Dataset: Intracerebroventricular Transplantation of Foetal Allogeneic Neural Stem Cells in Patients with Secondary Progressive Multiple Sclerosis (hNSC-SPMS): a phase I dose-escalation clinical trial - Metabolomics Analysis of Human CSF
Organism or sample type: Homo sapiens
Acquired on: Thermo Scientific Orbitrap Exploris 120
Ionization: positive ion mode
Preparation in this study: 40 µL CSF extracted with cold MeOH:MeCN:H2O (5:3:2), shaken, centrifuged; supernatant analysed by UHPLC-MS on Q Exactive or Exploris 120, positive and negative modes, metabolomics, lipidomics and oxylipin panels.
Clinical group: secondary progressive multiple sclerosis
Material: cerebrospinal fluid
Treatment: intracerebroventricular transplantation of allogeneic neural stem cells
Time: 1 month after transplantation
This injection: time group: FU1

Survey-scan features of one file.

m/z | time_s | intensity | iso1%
199.0940 | 108 | 2.2e5 | -
225.1097 | 108 | 2.1e5 | -
744.8623 | 108 | 8.7e4 | -
160.0969 | 108 | 5.5e4 | -
437.2359 | 109 | 7.4e5 | -
240.1442 | 109 | 2.0e5 | -
110.5219 | 109 | 1.5e5 | -
175.0965 | 109 | 9.7e4 | -
163.0342 | 109 | 8.7e4 | -
891.5139 | 109 | 6.9e5 | 25
835.8569 | 109 | 6.7e5 | 25
891.4467 | 109 | 6.2e5 | 18
835.9198 | 109 | 6.1e5 | -
891.5802 | 109 | 5.9e5 | -
955.1928 | 109 | 5.7e5 | -
835.9814 | 109 | 5.2e5 | 33
836.0443 | 109 | 5.2e5 | -
476.3067 | 109 | 4.8e5 | -
955.0500 | 109 | 4.7e5 | -
955.3354 | 109 | 4.5e5 | 51
836.1072 | 109 | 4.4e5 | 38
890.4478 | 109 | 4.4e5 | -
890.5133 | 109 | 3.9e5 | -
835.7945 | 109 | 3.9e5 | -
834.9201 | 109 | 3.9e5 | -
890.5801 | 109 | 3.8e5 | -
834.7946 | 109 | 3.8e5 | -
954.9777 | 109 | 3.7e5 | 79
786.7478 | 109 | 3.4e5 | 41
954.0495 | 109 | 3.4e5 | -
890.3135 | 109 | 3.3e5 | 91
890.7142 | 109 | 3.3e5 | -
891.8470 | 109 | 3.2e5 | 41
955.4062 | 109 | 3.0e5 | -
786.8666 | 109 | 3.0e5 | -
834.8574 | 109 | 2.9e5 | -
892.6466 | 109 | 2.6e5 | -
953.8348 | 109 | 2.6e5 | 52
891.3127 | 109 | 2.4e5 | -
892.7133 | 109 | 1.9e5 | -
